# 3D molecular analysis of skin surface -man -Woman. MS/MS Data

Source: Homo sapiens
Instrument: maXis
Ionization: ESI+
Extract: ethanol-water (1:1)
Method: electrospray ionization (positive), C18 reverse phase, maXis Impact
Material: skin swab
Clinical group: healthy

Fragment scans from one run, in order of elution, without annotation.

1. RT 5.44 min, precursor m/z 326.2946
peaks <- data.frame(masses = c(106.065, 107.076, 124.116, 133.104, 161.096, 215.198, 233.098, 238.931, 245.183, 253.214, 266.208, 267.271, 268.258, 269.184, 278.284, 282.967, 285.282, 286.281, 287.149, 289.702, 308.299, 309.302),
  heights = c(30, 24, 22, 22, 24, 26, 21, 31, 29, 23, 26, 24, 29, 22, 21, 22, 39, 22, 23, 29, 100, 22))

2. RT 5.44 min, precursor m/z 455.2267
peaks <- data.frame(masses = c(133.076, 137.056, 147.112, 151.083, 156.943, 175.035, 188.968, 271.172, 279.157, 296.232, 301.170, 346.946, 352.042, 392.193, 401.286, 428.213, 441.283, 449.519, 452.270, 453.167, 453.239, 453.344),
  heights = c(54, 60, 47, 53, 42, 45, 43, 49, 49, 42, 51, 57, 60, 60, 63, 65, 61, 41, 51, 100, 43, 49))

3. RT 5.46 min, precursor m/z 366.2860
peaks <- data.frame(masses = c(99.990, 133.099, 175.132, 196.887, 238.190, 244.985, 271.009, 290.197, 293.975, 296.166, 305.030, 305.207, 305.256, 310.813, 318.156, 329.248, 344.311, 350.074, 351.020, 351.345, 364.031, 364.331),
  heights = c(62, 75, 70, 83, 68, 70, 100, 75, 60, 75, 87, 87, 74, 53, 100, 81, 60, 68, 83, 89, 98, 79))

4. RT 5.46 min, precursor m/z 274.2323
peaks <- data.frame(masses = c(111.108, 139.032, 142.099, 146.123, 147.122, 163.037, 163.983, 204.903, 248.144, 253.014, 259.071, 265.220, 266.211, 268.225, 272.192, 272.248, 272.296, 272.708, 274.233),
  heights = c(42, 52, 28, 52, 56, 22, 38, 48, 53, 43, 31, 53, 44, 36, 47, 12, 32, 12, 100))

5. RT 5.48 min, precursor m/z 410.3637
peaks <- data.frame(masses = c(125.098, 130.038, 134.102, 147.112, 152.080, 161.131, 177.115, 209.028, 217.153, 270.973, 277.120, 309.680, 338.341, 342.180, 348.081, 351.255, 356.695, 367.125, 367.178, 367.212, 377.322, 393.337),
  heights = c(61, 70, 100, 68, 77, 70, 86, 59, 84, 80, 57, 80, 100, 66, 87, 66, 71, 75, 77, 86, 63, 75))

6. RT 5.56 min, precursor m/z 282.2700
peaks <- data.frame(masses = c(94.022, 105.067, 113.063, 159.067, 167.135, 181.158, 206.246, 211.206, 221.085, 243.806, 245.231, 246.923, 252.258, 252.281, 254.257, 261.154, 262.194, 264.263, 266.292, 268.198, 280.056),
  heights = c(78, 31, 66, 67, 72, 71, 34, 50, 67, 28, 76, 16, 36, 60, 66, 16, 62, 71, 100, 41, 34))

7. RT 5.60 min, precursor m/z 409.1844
peaks <- data.frame(masses = c(128.141, 167.102, 200.229, 201.131, 212.918, 240.126, 247.966, 278.240, 284.127, 311.237, 312.126, 321.148, 339.363, 350.878, 351.162, 383.158, 389.204, 391.224, 393.329, 393.957, 407.199, 407.227),
  heights = c(56, 91, 58, 50, 64, 83, 67, 59, 70, 64, 50, 62, 80, 44, 58, 56, 53, 48, 42, 50, 83, 100))

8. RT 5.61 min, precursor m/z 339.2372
peaks <- data.frame(masses = c(114.091, 149.011, 153.051, 172.028, 191.882, 208.105, 230.855, 246.201, 249.126, 263.116, 291.194, 292.316, 294.313, 299.167, 300.171, 305.099, 306.258, 310.784, 317.128, 317.182, 324.216, 337.104),
  heights = c(21, 20, 26, 23, 26, 25, 28, 28, 27, 25, 23, 21, 27, 37, 22, 26, 20, 30, 27, 46, 23, 100))

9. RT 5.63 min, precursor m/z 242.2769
peaks <- data.frame(masses = c(89.898, 150.152, 170.200, 171.123, 177.136, 183.078, 185.022, 195.766, 202.967, 205.136, 210.163, 225.187, 226.153, 240.203),
  heights = c(82, 69, 60, 94, 55, 55, 52, 61, 69, 53, 36, 58, 65, 100))

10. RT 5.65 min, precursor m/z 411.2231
peaks <- data.frame(masses = c(112.989, 114.055, 135.007, 141.853, 228.102, 314.754, 323.306, 340.148, 341.121, 350.148, 352.939, 353.316, 356.120, 362.275, 391.228, 393.264, 403.230, 409.214, 409.274, 409.306, 409.391, 409.689),
  heights = c(41, 30, 41, 45, 50, 27, 40, 42, 28, 43, 34, 29, 38, 28, 35, 100, 45, 28, 25, 35, 32, 45))

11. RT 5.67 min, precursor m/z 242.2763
peaks <- data.frame(masses = c(129.945, 151.009, 162.912, 169.083, 193.041, 197.082, 201.202, 202.945, 221.050, 240.200, 240.264),
  heights = c(75, 71, 100, 71, 79, 62, 98, 81, 63, 65, 94))

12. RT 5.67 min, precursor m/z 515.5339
peaks <- data.frame(masses = c(97.109, 125.002, 208.071, 245.238, 258.277, 263.239, 283.252, 308.260, 355.302, 378.138, 386.214, 387.134, 392.177, 401.290, 441.203, 457.196, 458.137, 458.278, 459.352, 502.297, 506.543, 513.888),
  heights = c(38, 38, 35, 37, 100, 35, 38, 39, 40, 40, 34, 39, 34, 35, 34, 39, 51, 36, 39, 35, 35, 48))

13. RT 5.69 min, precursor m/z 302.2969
peaks <- data.frame(masses = c(103.082, 122.081, 135.007, 137.133, 186.039, 209.080, 212.068, 221.953, 242.280, 254.282, 256.292, 263.096, 266.287, 267.307, 282.894, 283.001, 283.292, 284.295, 285.296, 286.306, 300.166, 300.330),
  heights = c(11, 8, 9, 12, 15, 10, 13, 9, 10, 18, 8, 12, 22, 10, 9, 11, 12, 100, 33, 8, 9, 11))

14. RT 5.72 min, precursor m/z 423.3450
peaks <- data.frame(masses = c(99.047, 137.128, 165.024, 165.826, 184.068, 225.223, 249.173, 263.067, 263.119, 265.120, 301.042, 305.252, 307.174, 320.292, 321.299, 328.652, 337.119, 339.106, 361.662, 364.274, 368.177, 421.255),
  heights = c(9, 9, 10, 13, 11, 10, 12, 9, 9, 9, 10, 11, 13, 100, 27, 10, 10, 10, 14, 9, 13, 18))

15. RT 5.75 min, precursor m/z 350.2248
peaks <- data.frame(masses = c(100.065, 139.977, 140.037, 183.979, 196.100, 223.143, 263.061, 267.033, 272.080, 273.171, 277.109, 291.102, 293.047, 303.669, 307.265, 309.137, 311.131, 320.296, 334.300, 348.214, 348.318),
  heights = c(31, 36, 100, 44, 36, 35, 23, 44, 44, 11, 27, 12, 39, 32, 26, 14, 22, 31, 26, 32, 25))

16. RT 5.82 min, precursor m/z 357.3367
peaks <- data.frame(masses = c(117.074, 123.120, 133.101, 177.924, 192.182, 207.104, 221.144, 234.131, 255.236, 256.227, 272.038, 281.165, 282.273, 283.276, 297.198, 314.193, 315.188, 315.294, 320.229, 327.146, 345.653, 355.136),
  heights = c(60, 31, 48, 36, 42, 34, 31, 42, 100, 44, 46, 34, 44, 48, 38, 53, 40, 35, 33, 41, 45, 42))

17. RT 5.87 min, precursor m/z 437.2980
peaks <- data.frame(masses = c(95.088, 174.127, 187.058, 203.152, 236.198, 243.160, 260.980, 275.010, 300.073, 330.198, 334.235, 353.657, 371.285, 391.783, 397.148, 399.359, 413.201, 417.256, 421.175, 435.217, 435.281, 435.342),
  heights = c(65, 81, 65, 68, 71, 67, 57, 57, 76, 54, 86, 70, 65, 62, 100, 68, 68, 59, 73, 78, 59, 65))

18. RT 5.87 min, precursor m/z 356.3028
peaks <- data.frame(masses = c(136.926, 153.095, 169.163, 200.190, 246.992, 250.825, 255.229, 256.244, 291.092, 295.167, 312.024, 313.183, 314.186, 315.173, 320.282, 325.650, 326.189, 331.193, 331.327, 338.352, 339.209, 354.312),
  heights = c(79, 46, 54, 46, 45, 43, 90, 40, 57, 57, 43, 100, 43, 82, 46, 49, 59, 57, 41, 44, 47, 45))

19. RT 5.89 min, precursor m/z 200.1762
peaks <- data.frame(masses = c(75.039, 107.148, 117.945, 123.114, 129.100, 139.838, 140.099, 142.134, 148.067, 157.075, 161.035, 181.866, 182.148, 182.960, 183.035, 196.120),
  heights = c(98, 88, 97, 63, 88, 61, 58, 93, 61, 53, 54, 66, 100, 46, 47, 66))

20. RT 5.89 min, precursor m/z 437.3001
peaks <- data.frame(masses = c(110.871, 112.989, 121.067, 126.055, 135.007, 221.082, 224.972, 227.970, 254.219, 278.280, 283.993, 316.235, 338.202, 357.144, 358.146, 379.296, 398.143, 411.092, 416.196, 427.258, 434.777, 435.182),
  heights = c(54, 54, 59, 56, 66, 52, 55, 58, 69, 61, 54, 52, 54, 100, 62, 59, 83, 58, 63, 51, 56, 52))

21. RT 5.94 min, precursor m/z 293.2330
peaks <- data.frame(masses = c(104.125, 105.075, 109.972, 135.086, 136.077, 142.123, 149.147, 160.085, 160.133, 161.138, 165.099, 169.975, 199.152, 220.113, 240.916, 249.139, 249.218, 258.181, 274.224, 275.238, 290.828, 291.190),
  heights = c(10, 11, 16, 11, 12, 22, 13, 14, 100, 33, 12, 11, 12, 14, 16, 13, 12, 16, 10, 9, 11, 12))

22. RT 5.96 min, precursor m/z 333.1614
peaks <- data.frame(masses = c(91.055, 119.098, 140.897, 159.170, 200.105, 204.057, 237.110, 249.095, 253.122, 253.213, 254.215, 259.224, 267.085, 273.191, 285.191, 291.164, 293.208, 313.181, 314.186, 315.181, 331.180, 331.331),
  heights = c(52, 37, 37, 34, 25, 32, 26, 24, 28, 100, 27, 23, 25, 27, 18, 33, 28, 39, 26, 34, 79, 27))

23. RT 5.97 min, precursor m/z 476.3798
peaks <- data.frame(masses = c(146.096, 207.105, 221.135, 225.137, 263.158, 267.078, 283.263, 284.271, 312.703, 339.288, 351.130, 352.124, 369.149, 392.134, 405.165, 410.170, 417.105, 419.274, 425.236, 428.180, 430.204, 474.325),
  heights = c(43, 32, 35, 32, 32, 37, 100, 32, 38, 54, 46, 43, 64, 33, 37, 61, 32, 38, 43, 84, 35, 49))

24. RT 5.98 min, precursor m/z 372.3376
peaks <- data.frame(masses = c(132.045, 140.104, 157.125, 164.077, 169.013, 239.069, 253.213, 269.269, 281.248, 282.254, 282.282, 292.210, 304.116, 306.319, 328.779, 337.321, 349.288, 354.340, 357.233, 370.235, 370.334, 372.342),
  heights = c(22, 20, 22, 20, 21, 20, 57, 26, 19, 20, 25, 22, 26, 22, 18, 19, 23, 32, 19, 19, 100, 41))

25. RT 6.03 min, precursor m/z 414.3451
peaks <- data.frame(masses = c(78.950, 99.046, 108.087, 113.962, 121.122, 137.129, 142.933, 209.045, 278.054, 282.271, 295.201, 295.263, 296.259, 329.103, 331.284, 338.278, 352.023, 353.268, 357.147, 395.332, 399.331, 412.365),
  heights = c(31, 30, 26, 29, 40, 24, 25, 36, 33, 25, 26, 100, 43, 29, 23, 33, 25, 26, 39, 25, 25, 24))

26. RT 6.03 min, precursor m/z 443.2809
peaks <- data.frame(masses = c(104.037, 152.173, 171.882, 199.124, 201.120, 207.033, 239.057, 248.072, 269.141, 283.192, 287.130, 314.998, 347.272, 355.174, 369.232, 373.693, 399.275, 407.167, 423.253, 436.725, 440.254, 441.198),
  heights = c(60, 59, 68, 71, 60, 57, 68, 57, 65, 72, 59, 72, 63, 62, 100, 60, 78, 72, 66, 63, 71, 62))

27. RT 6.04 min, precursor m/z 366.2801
peaks <- data.frame(masses = c(91.051, 107.051, 219.853, 238.273, 239.263, 251.166, 264.260, 274.228, 278.133, 282.280, 289.211, 306.129, 309.278, 318.699, 325.137, 325.173, 327.207, 327.877, 331.316, 332.321, 355.058, 364.236),
  heights = c(66, 70, 54, 84, 89, 79, 89, 71, 61, 77, 61, 68, 70, 70, 61, 82, 100, 87, 75, 73, 89, 68))

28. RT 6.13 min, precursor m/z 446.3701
peaks <- data.frame(masses = c(122.111, 131.089, 175.981, 225.092, 239.238, 245.138, 266.055, 283.254, 315.118, 331.255, 340.096, 347.183, 357.146, 409.141, 419.177, 427.233, 429.404, 442.190, 444.226, 444.273, 444.360, 444.395),
  heights = c(35, 26, 41, 35, 39, 37, 32, 100, 27, 32, 46, 25, 30, 26, 35, 26, 32, 26, 29, 25, 53, 47))

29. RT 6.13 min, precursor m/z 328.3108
peaks <- data.frame(masses = c(109.008, 135.118, 153.167, 160.007, 175.857, 193.227, 201.027, 252.145, 253.211, 276.338, 280.122, 280.292, 281.066, 285.290, 286.294, 289.150, 293.269, 310.311, 310.739, 311.312, 312.317, 326.010),
  heights = c(16, 14, 18, 8, 8, 13, 19, 14, 14, 16, 9, 13, 12, 33, 15, 12, 15, 100, 13, 43, 15, 13))

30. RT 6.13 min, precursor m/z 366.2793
peaks <- data.frame(masses = c(106.089, 111.028, 116.062, 127.870, 152.999, 161.131, 187.153, 216.139, 226.087, 274.238, 285.144, 286.207, 291.026, 306.969, 309.201, 317.138, 322.319, 327.212, 328.198, 328.227, 343.149, 362.768),
  heights = c(84, 65, 86, 24, 51, 90, 88, 86, 96, 96, 67, 27, 10, 71, 67, 73, 65, 100, 94, 76, 76, 90))

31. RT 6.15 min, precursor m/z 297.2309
peaks <- data.frame(masses = c(116.032, 153.098, 160.130, 214.003, 214.119, 221.017, 233.186, 239.236, 245.221, 251.232, 257.245, 258.255, 263.232, 279.234, 282.285, 285.036, 295.252),
  heights = c(69, 100, 68, 76, 26, 10, 82, 76, 45, 35, 68, 58, 53, 66, 27, 65, 66))

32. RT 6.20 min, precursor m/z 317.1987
peaks <- data.frame(masses = c(149.059, 151.090, 204.760, 204.979, 227.228, 277.176, 279.234, 282.281, 299.690, 310.686, 314.094, 315.171, 315.225, 315.680),
  heights = c(12, 11, 7, 5, 6, 11, 10, 17, 16, 11, 9, 15, 100, 10))

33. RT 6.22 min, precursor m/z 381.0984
peaks <- data.frame(masses = c(127.109, 143.083, 179.043, 207.170, 211.203, 279.194, 287.012, 287.083, 294.221, 297.232, 298.249, 311.286, 321.234, 333.174, 338.136, 341.198, 350.681, 357.199, 364.328, 366.145, 379.221, 379.236),
  heights = c(76, 76, 78, 82, 58, 67, 100, 69, 67, 80, 67, 49, 62, 51, 75, 62, 95, 65, 89, 67, 89, 75))

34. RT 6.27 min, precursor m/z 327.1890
peaks <- data.frame(masses = c(91.054, 98.977, 149.042, 167.150, 183.183, 185.047, 211.102, 222.083, 234.034, 249.260, 253.192, 267.261, 285.277, 286.264, 286.325, 300.169, 308.169, 309.176, 310.299, 312.327, 325.261, 325.324),
  heights = c(67, 65, 66, 60, 60, 75, 66, 67, 54, 85, 61, 52, 100, 47, 46, 51, 56, 47, 77, 60, 61, 58))

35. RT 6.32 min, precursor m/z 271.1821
peaks <- data.frame(masses = c(96.088, 97.102, 125.100, 128.065, 143.107, 156.079, 156.878, 159.069, 160.135, 171.081, 173.136, 177.004, 191.179, 201.840, 223.200, 227.162, 227.264, 237.211, 254.257, 255.174, 258.843, 269.210),
  heights = c(63, 29, 82, 100, 60, 34, 43, 83, 46, 98, 63, 77, 48, 57, 23, 25, 75, 68, 32, 62, 29, 34))

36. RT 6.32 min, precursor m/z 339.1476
peaks <- data.frame(masses = c(142.940, 144.938, 199.054, 209.111, 218.936, 239.204, 241.011, 249.073, 261.717, 281.162, 282.124, 282.181, 292.193, 303.752, 322.308, 337.102, 337.130),
  heights = c(100, 42, 48, 49, 52, 28, 36, 45, 16, 39, 26, 18, 55, 61, 48, 46, 28))

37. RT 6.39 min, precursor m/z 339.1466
peaks <- data.frame(masses = c(142.943, 151.009, 197.085, 203.058, 210.943, 259.032, 277.216, 287.761, 291.014, 294.306, 295.704, 296.279, 299.177, 301.152, 304.106, 312.182, 314.182, 317.220, 319.233, 324.328, 328.685, 337.115),
  heights = c(62, 37, 35, 29, 31, 36, 46, 49, 44, 29, 44, 39, 41, 46, 43, 37, 30, 29, 38, 100, 33, 32))

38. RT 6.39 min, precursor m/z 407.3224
peaks <- data.frame(masses = c(115.875, 142.935, 176.060, 227.200, 239.143, 257.251, 263.251, 274.202, 288.136, 326.664, 329.688, 337.327, 339.159, 340.148, 341.250, 343.127, 356.206, 364.247, 389.166, 391.283, 405.258, 405.334),
  heights = c(100, 80, 92, 88, 76, 75, 83, 71, 66, 80, 98, 83, 81, 63, 73, 73, 98, 70, 90, 70, 63, 59))

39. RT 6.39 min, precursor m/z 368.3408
peaks <- data.frame(masses = c(106.073, 114.138, 117.091, 179.144, 195.212, 210.125, 268.039, 268.263, 285.134, 289.275, 302.145, 310.307, 313.150, 327.199, 328.202, 345.212, 346.217, 351.337, 365.194, 365.993, 366.141, 366.179),
  heights = c(44, 36, 50, 41, 36, 33, 36, 30, 35, 45, 32, 30, 50, 100, 40, 36, 35, 30, 39, 32, 41, 31))

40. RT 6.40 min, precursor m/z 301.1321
peaks <- data.frame(masses = c(93.069, 98.922, 137.014, 159.004, 161.045, 165.181, 190.973, 193.121, 199.169, 203.093, 212.860, 235.055, 239.100, 239.129, 245.080, 246.083, 257.264, 263.232, 282.271, 285.174, 286.162, 298.916),
  heights = c(21, 25, 22, 22, 21, 19, 16, 16, 25, 19, 21, 20, 16, 41, 100, 26, 28, 23, 26, 40, 24, 19))

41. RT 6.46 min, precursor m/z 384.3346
peaks <- data.frame(masses = c(88.875, 102.088, 153.029, 162.978, 248.075, 252.050, 255.960, 283.225, 284.267, 294.750, 295.194, 299.081, 309.670, 311.989, 323.102, 323.263, 343.329, 346.334, 356.210, 358.136, 365.323, 382.305),
  heights = c(100, 51, 72, 51, 55, 57, 51, 58, 55, 57, 63, 62, 65, 62, 68, 69, 62, 55, 71, 71, 68, 55))

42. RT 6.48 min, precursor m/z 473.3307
peaks <- data.frame(masses = c(124.083, 132.934, 133.086, 146.093, 147.078, 155.101, 177.109, 188.102, 193.110, 209.129, 211.119, 226.213, 254.138, 284.184, 303.166, 315.312, 323.188, 365.156, 413.213, 438.078, 471.335, 471.747),
  heights = c(54, 42, 100, 51, 47, 52, 42, 51, 47, 41, 47, 53, 46, 39, 40, 42, 47, 72, 40, 43, 56, 42))

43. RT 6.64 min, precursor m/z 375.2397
peaks <- data.frame(masses = c(83.949, 129.071, 139.008, 169.189, 173.136, 195.129, 205.127, 218.274, 231.036, 262.084, 266.977, 272.991, 280.252, 284.261, 301.768, 312.298, 332.215, 348.734, 356.326, 373.235, 373.269, 373.351),
  heights = c(15, 15, 12, 12, 15, 18, 14, 12, 13, 16, 15, 15, 13, 12, 15, 14, 19, 14, 13, 15, 16, 100))

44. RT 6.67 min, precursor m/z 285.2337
peaks <- data.frame(masses = c(109.102, 125.096, 163.151, 177.157, 187.090, 191.179, 207.216, 219.192, 222.116, 267.153, 268.249, 283.264),
  heights = c(51, 45, 55, 58, 14, 34, 15, 35, 25, 28, 56, 100))

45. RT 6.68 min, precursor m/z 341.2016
peaks <- data.frame(masses = c(97.064, 139.041, 173.021, 196.047, 201.075, 201.255, 201.812, 215.017, 240.230, 246.232, 253.138, 259.090, 265.088, 284.287, 304.699, 305.102, 317.659, 326.354, 334.795, 338.912, 339.354),
  heights = c(70, 48, 45, 85, 8, 68, 28, 18, 70, 50, 77, 65, 62, 35, 50, 47, 63, 68, 75, 20, 100))

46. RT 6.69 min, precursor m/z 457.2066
peaks <- data.frame(masses = c(134.090, 146.095, 151.097, 177.107, 195.125, 205.161, 222.968, 253.990, 297.287, 315.195, 329.731, 338.230, 377.329, 391.842, 397.297, 415.188, 435.237, 441.330, 446.901, 454.251, 454.294, 454.777),
  heights = c(65, 69, 46, 47, 74, 51, 48, 61, 57, 48, 46, 46, 58, 52, 48, 100, 51, 91, 46, 49, 54, 60))

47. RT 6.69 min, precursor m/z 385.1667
peaks <- data.frame(masses = c(131.084, 173.021, 196.833, 217.120, 236.078, 244.770, 253.115, 284.270, 296.179, 296.227, 297.281, 300.286, 305.693, 317.138, 324.322, 342.214, 342.257, 343.216, 343.244, 368.402, 369.339, 383.215),
  heights = c(50, 34, 39, 43, 43, 40, 32, 45, 47, 36, 44, 50, 39, 35, 36, 100, 48, 68, 32, 43, 36, 43))

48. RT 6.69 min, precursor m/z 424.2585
peaks <- data.frame(masses = c(89.929, 133.083, 234.274, 236.191, 265.166, 298.248, 303.173, 305.749, 324.326, 340.196, 343.281, 383.336, 384.219, 384.471, 385.179, 386.174, 405.297, 409.269, 413.787, 421.248, 422.241, 422.294),
  heights = c(19, 12, 12, 13, 31, 15, 11, 12, 12, 16, 14, 14, 15, 13, 100, 17, 14, 13, 17, 13, 13, 16))

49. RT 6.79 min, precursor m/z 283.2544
peaks <- data.frame(masses = c(105.942, 119.087, 129.087, 143.114, 151.148, 191.185, 201.193, 213.145, 247.248, 247.270, 265.250, 267.195, 267.254, 281.192, 281.245),
  heights = c(31, 100, 77, 82, 54, 84, 80, 77, 82, 21, 61, 84, 77, 46, 69))

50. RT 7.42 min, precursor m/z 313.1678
peaks <- data.frame(masses = c(92.026, 115.086, 117.074, 131.080, 131.908, 135.055, 136.049, 161.091, 161.129, 162.098, 195.098, 207.950, 219.210, 239.244, 241.200, 257.245, 258.053, 270.278, 279.170, 294.289, 311.166, 311.294),
  heights = c(9, 13, 16, 18, 12, 17, 17, 36, 10, 13, 12, 10, 14, 10, 15, 13, 9, 15, 15, 8, 100, 23))

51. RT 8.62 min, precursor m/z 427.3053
peaks <- data.frame(masses = c(169.194, 178.963, 199.125, 208.085, 210.989, 221.132, 224.206, 226.940, 255.276, 279.816, 296.180, 311.908, 317.092, 339.333, 349.292, 350.241, 354.098, 374.820, 389.290, 412.125, 422.466, 425.802),
  heights = c(72, 64, 68, 52, 61, 71, 83, 100, 61, 57, 86, 72, 83, 75, 67, 58, 57, 64, 61, 57, 57, 87))

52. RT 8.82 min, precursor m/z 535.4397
peaks <- data.frame(masses = c(91.980, 133.086, 135.090, 137.136, 153.159, 157.050, 177.114, 221.152, 253.292, 265.974, 283.118, 283.175, 308.323, 341.346, 359.338, 403.382, 413.350, 491.426, 493.461, 518.028, 528.182, 533.367),
  heights = c(17, 100, 19, 16, 16, 14, 36, 16, 30, 14, 14, 71, 17, 22, 14, 17, 15, 29, 14, 16, 16, 30))

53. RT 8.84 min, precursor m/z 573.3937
peaks <- data.frame(masses = c(97.025, 101.065, 101.097, 111.041, 119.911, 123.094, 129.053, 130.172, 141.161, 154.042, 187.097, 188.099, 197.225, 245.138, 255.269, 263.148, 273.218, 303.173, 313.312, 321.191, 557.446, 559.655),
  heights = c(31, 39, 32, 28, 34, 28, 30, 33, 25, 28, 67, 25, 93, 67, 68, 24, 36, 23, 100, 25, 25, 31))

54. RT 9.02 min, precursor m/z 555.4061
peaks <- data.frame(masses = c(142.059, 158.836, 199.135, 220.786, 226.956, 296.331, 299.353, 300.349, 315.005, 336.812, 343.127, 411.144, 417.264, 444.247, 497.101, 552.237, 552.527, 552.559, 552.633, 553.305, 553.381, 553.651),
  heights = c(26, 24, 26, 22, 27, 29, 34, 35, 30, 22, 25, 24, 33, 35, 26, 31, 21, 31, 100, 21, 26, 50))

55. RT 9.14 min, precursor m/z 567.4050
peaks <- data.frame(masses = c(121.012, 144.075, 175.111, 199.090, 212.855, 213.183, 226.950, 248.213, 294.942, 296.341, 350.778, 362.937, 387.811, 430.913, 449.966, 474.279, 484.343, 538.550, 554.128, 564.633, 565.322, 565.409),
  heights = c(49, 53, 56, 52, 56, 56, 57, 54, 56, 56, 62, 100, 56, 65, 67, 47, 53, 57, 48, 87, 51, 54))

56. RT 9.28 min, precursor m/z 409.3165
peaks <- data.frame(masses = c(135.002, 185.982, 242.772, 249.862, 270.978, 303.901, 309.085, 312.858, 315.358, 330.835, 364.897, 367.189, 367.220, 371.162, 373.220, 388.395, 388.740, 400.787, 406.328, 407.026, 407.196),
  heights = c(100, 49, 45, 53, 84, 22, 55, 27, 36, 24, 45, 43, 44, 37, 44, 37, 30, 48, 36, 29, 94))

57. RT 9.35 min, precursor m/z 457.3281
peaks <- data.frame(masses = c(163.008, 206.898, 226.949, 233.085, 345.053, 345.216, 345.272, 388.856, 391.322, 392.224, 394.201, 404.156, 439.424, 446.426, 454.370, 454.408, 455.332),
  heights = c(30, 36, 18, 24, 21, 100, 30, 26, 27, 18, 38, 41, 22, 19, 22, 30, 62))

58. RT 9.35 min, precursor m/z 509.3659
peaks <- data.frame(masses = c(135.000, 173.083, 230.174, 248.053, 250.261, 274.723, 276.262, 284.284, 394.478, 439.153, 442.989, 467.361, 471.384, 473.789, 479.476, 491.459, 504.935, 506.219, 507.191, 507.333, 507.414, 507.806),
  heights = c(36, 27, 45, 44, 41, 36, 32, 32, 33, 25, 36, 33, 45, 53, 37, 45, 24, 50, 45, 100, 72, 60))

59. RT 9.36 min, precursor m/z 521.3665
peaks <- data.frame(masses = c(135.002, 248.307, 270.979, 300.062, 315.002, 315.036, 320.864, 333.210, 371.978, 381.294, 382.305, 382.943, 405.101, 422.429, 450.049, 455.304, 457.363, 479.328, 495.070, 505.436, 509.156, 517.882),
  heights = c(56, 77, 59, 61, 65, 100, 82, 56, 67, 48, 55, 48, 44, 45, 56, 53, 64, 50, 48, 73, 47, 50))

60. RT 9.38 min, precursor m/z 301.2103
peaks <- data.frame(masses = c(105.036, 169.158, 174.087, 191.067, 231.087, 252.881, 256.912, 282.981, 283.148, 285.756, 287.120, 288.119),
  heights = c(100, 52, 84, 66, 80, 80, 30, 93, 71, 45, 61, 79))

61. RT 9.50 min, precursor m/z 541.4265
peaks <- data.frame(masses = c(135.004, 139.850, 183.070, 226.980, 270.977, 287.832, 327.211, 338.959, 365.943, 404.917, 423.277, 428.657, 429.098, 459.962, 474.949, 480.824, 494.978, 512.344, 538.310, 538.370, 538.404, 539.601),
  heights = c(97, 28, 30, 26, 100, 25, 24, 25, 28, 26, 33, 24, 29, 35, 46, 26, 36, 37, 31, 39, 25, 29))

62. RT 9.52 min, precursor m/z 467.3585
peaks <- data.frame(masses = c(88.982, 105.053, 132.916, 197.983, 243.843, 255.264, 286.816, 288.136, 319.286, 320.047, 338.044, 364.886, 411.084, 420.796, 431.815, 433.471, 435.234, 464.180, 464.300, 464.561, 465.162, 465.394),
  heights = c(86, 61, 92, 86, 63, 100, 63, 65, 71, 63, 78, 71, 86, 78, 75, 92, 69, 75, 75, 65, 73, 65))

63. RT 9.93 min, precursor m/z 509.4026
peaks <- data.frame(masses = c(116.975, 119.091, 141.130, 256.135, 265.964, 292.874, 304.974, 315.020, 394.960, 396.136, 396.266, 431.662, 438.219, 453.476, 462.967, 503.278, 506.385, 506.892, 507.129, 507.223, 507.327, 507.828),
  heights = c(21, 18, 16, 17, 16, 20, 17, 23, 24, 17, 16, 21, 17, 27, 16, 16, 17, 17, 28, 20, 100, 17))
